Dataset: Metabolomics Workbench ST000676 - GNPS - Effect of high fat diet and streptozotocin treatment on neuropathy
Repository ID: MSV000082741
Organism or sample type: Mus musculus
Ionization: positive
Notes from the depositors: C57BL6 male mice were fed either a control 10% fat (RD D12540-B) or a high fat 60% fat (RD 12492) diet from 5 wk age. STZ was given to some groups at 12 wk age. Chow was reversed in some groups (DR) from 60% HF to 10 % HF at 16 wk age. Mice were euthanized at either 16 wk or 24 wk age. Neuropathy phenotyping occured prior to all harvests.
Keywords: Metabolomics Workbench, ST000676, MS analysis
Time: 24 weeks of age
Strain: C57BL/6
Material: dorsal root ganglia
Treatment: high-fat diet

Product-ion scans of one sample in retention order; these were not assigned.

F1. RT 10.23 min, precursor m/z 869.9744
top [over 50%]: 184.063 208.011 522.592 591.669 598.505 599.523 603.516 792.729 851.836 852.707 853.734
high [15 to 50%]: 221.118 591.585 599.492 602.521 792.765
mid [4 to 15%]: 591.549 662.601

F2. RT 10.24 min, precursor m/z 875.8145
top [over 50%]: 575.494 576.502 577.509 578.515 601.510 602.515 690.645 858.751
high [15 to 50%]: 574.491 579.524 580.523 600.505 603.522 604.527
mid [4 to 15%]: 573.491 599.505 840.739 857.749
low [up to 4%]: 263.235 264.240 605.531 689.637

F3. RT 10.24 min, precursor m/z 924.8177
top [over 50%]: 601.517 625.517 627.533 907.773
high [15 to 50%]: 578.521 579.525 599.503
mid [4 to 15%]: 576.505 577.515 603.522 624.505 629.549 650.520 651.525 889.762
low [up to 4%]: 261.222 263.236 265.251 289.250 311.240 312.240 337.273 339.287 345.280 534.598 575.501 597.486 602.521 623.504 626.527 643.528 649.516 653.550 921.839

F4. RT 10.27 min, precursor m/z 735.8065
top [over 50%]: 648.704
high [15 to 50%]: 184.074 735.800
mid [4 to 15%]: 88.113 700.700
low [up to 4%]: 185.073 284.288 284.305 340.350 537.625 718.744 718.789

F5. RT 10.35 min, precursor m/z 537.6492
top [over 50%]: 535.905
high [15 to 50%]: 284.331 285.335
mid [4 to 15%]: 535.711

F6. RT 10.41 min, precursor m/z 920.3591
top [over 50%]: 614.894 615.897 920.355
high [15 to 50%]: 613.890
low [up to 4%]: 612.886 616.901 917.426

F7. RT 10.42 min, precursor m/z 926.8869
top [over 50%]: 536.612 601.517 627.533 629.549 909.790
high [15 to 50%]: 599.502 603.533
mid [4 to 15%]: 604.534 605.542 891.777
low [up to 4%]: 263.236 265.252 289.252 291.269 337.274 339.288 553.497 577.522 578.521 579.525 602.529 625.519 626.521 628.543 631.562 653.542 923.855

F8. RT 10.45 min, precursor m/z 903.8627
top [over 50%]: 602.522 603.527 604.532 605.542
high [15 to 50%]: 601.514 606.545 886.786
mid [4 to 15%]: 600.506 629.541 630.545 868.766
low [up to 4%]: 263.238 264.241 265.252 266.257 339.290 340.293 341.300 576.505 577.516 578.519 579.526 580.529 599.503 607.558 608.558 628.537 885.784 900.920

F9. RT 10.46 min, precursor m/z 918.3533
top [over 50%]: 613.891 918.351
high [15 to 50%]: 612.886 614.897
low [up to 4%]: 611.880 611.934 615.899 915.422

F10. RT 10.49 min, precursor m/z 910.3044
top [over 50%]: 910.301
high [15 to 50%]: 606.847 607.853 608.859
mid [4 to 15%]: 605.838 605.865 609.872 610.872 611.876 627.527
low [up to 4%]: 579.522 603.525 604.512 604.832 605.529 605.893 606.881 609.847 611.908 612.885 628.506 628.556 831.545 892.809

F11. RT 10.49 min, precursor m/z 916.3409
top [over 50%]: 611.878 612.884 916.336
high [15 to 50%]: 613.890
mid [4 to 15%]: 610.871
low [up to 4%]: 601.517 602.517 603.526 614.891 615.536 616.534 617.541 618.544 619.556 899.802 913.414

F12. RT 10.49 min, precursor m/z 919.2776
top [over 50%]: 613.890 614.894
mid [4 to 15%]: 612.879 615.895

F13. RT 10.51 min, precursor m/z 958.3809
top [over 50%]: 958.371
low [up to 4%]: 59.062 88.113 102.129 577.511 663.455 675.547 856.749

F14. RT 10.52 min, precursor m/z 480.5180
top [over 50%]: 356.387
high [15 to 50%]: 88.113 339.290
mid [4 to 15%]: 89.117 123.118 167.992 338.381 340.390
low [up to 4%]: 81.071 90.120 141.130 174.126 202.223 284.327 308.290 328.355 462.239 462.259

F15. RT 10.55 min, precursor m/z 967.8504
top [over 50%]: 967.836
high [15 to 50%]: 882.754
mid [4 to 15%]: 907.771 931.779
low [up to 4%]: 59.063 314.271 603.537 866.771 882.696 884.770 885.758 885.796 907.746 909.752 909.785 909.822

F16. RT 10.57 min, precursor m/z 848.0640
top [over 50%]: 575.505
high [15 to 50%]: 550.475 551.498 574.504 576.489 576.507 577.517 662.626 760.801
mid [4 to 15%]: 548.472 549.470 549.493 550.504 551.528 574.472 662.594 663.611 746.808 760.834 812.714 830.719
low [up to 4%]: 102.130 549.458 573.497 602.532 603.533

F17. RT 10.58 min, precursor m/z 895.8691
top [over 50%]: 88.113 578.515 830.664 836.616 860.706
high [15 to 50%]: 184.073
mid [4 to 15%]: 89.117 551.506 578.551

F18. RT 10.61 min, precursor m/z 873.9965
top [over 50%]: 184.073 575.499 576.512 601.518 689.639
high [15 to 50%]: 574.486 577.518 599.506 600.508 602.514 603.539 856.764
mid [4 to 15%]: 185.076 573.480 573.504 578.509 578.547 600.470 602.539 688.625 688.664 857.762 870.974

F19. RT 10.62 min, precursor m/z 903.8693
top [over 50%]: 603.531 604.535
high [15 to 50%]: 601.517 602.520 605.550 606.549 886.792
mid [4 to 15%]: 265.252 339.289 576.506 578.522 606.155 629.550 630.552 868.783 900.935
low [up to 4%]: 135.116 247.241 263.236 264.240 266.256 340.293 341.304 575.503 577.518 632.566

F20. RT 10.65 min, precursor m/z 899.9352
top [over 50%]: 600.508 601.520 602.524 882.767
high [15 to 50%]: 599.506 603.535
mid [4 to 15%]: 184.074 508.576 509.586 577.528 578.519 579.528 604.536 883.763 896.934

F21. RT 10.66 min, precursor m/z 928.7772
top [over 50%]: 601.520 603.535 629.550 631.567
high [15 to 50%]: 605.551 627.537 911.808
mid [4 to 15%]: 655.567 893.796
low [up to 4%]: 263.237 265.253 289.253 291.269 293.284 339.290 367.321 573.503 575.506 577.518 599.504 633.582 925.857

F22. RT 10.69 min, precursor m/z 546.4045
top [over 50%]: 546.400
high [15 to 50%]: 529.368
mid [4 to 15%]: 165.088 177.110 247.206 291.230 335.245 403.230 529.395
low [up to 4%]: 88.115 89.059 89.069 121.062 133.080 133.093 147.079 264.262 271.152

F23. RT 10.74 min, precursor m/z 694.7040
top [over 50%]: 579.533 694.704
high [15 to 50%]: 676.693
mid [4 to 15%]: 281.282 323.334 337.347 338.375 369.351 370.352 371.357 379.392
low [up to 4%]: 95.090 147.119 253.253 263.273 282.315 319.335 354.367 407.246 414.261 606.656 606.682 634.637 658.646 677.516 677.658

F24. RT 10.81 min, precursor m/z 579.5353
top [over 50%]: 579.534
high [15 to 50%]: 301.141
low [up to 4%]: 253.252 577.820

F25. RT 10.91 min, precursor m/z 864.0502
top [over 50%]: 563.539 564.541 590.557
high [15 to 50%]: 589.553 846.801
mid [4 to 15%]: 566.562 577.517 578.521 592.568 604.540
low [up to 4%]: 561.523 562.540 562.739 565.566 576.521 591.572 603.529 618.573 618.602

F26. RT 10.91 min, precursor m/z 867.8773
top [over 50%]: 579.532 580.536
low [up to 4%]: 253.252 254.256 327.290 578.686 865.043

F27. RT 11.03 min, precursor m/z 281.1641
top [over 50%]: 149.023 150.027 151.028
high [15 to 50%]: 207.091 281.167
mid [4 to 15%]: 121.030 206.088
low [up to 4%]: 57.074 93.032 94.037 122.032 123.034 205.085 239.147

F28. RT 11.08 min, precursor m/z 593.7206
top [over 50%]: 591.787
high [15 to 50%]: 341.398
mid [4 to 15%]: 284.331 285.333 340.393

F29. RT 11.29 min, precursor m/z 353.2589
top [over 50%]: 353.262
high [15 to 50%]: 74.098
mid [4 to 15%]: 75.102 210.121 248.983
low [up to 4%]: 84.080 88.110 102.129 232.920 248.970 266.192 280.150 293.047 293.195

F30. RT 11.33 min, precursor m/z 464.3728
top [over 50%]: 464.378
high [15 to 50%]: 74.098
mid [4 to 15%]: 88.111 343.004 343.020 429.095 447.105
low [up to 4%]: 149.023 183.948 363.191 382.300 382.317 447.123
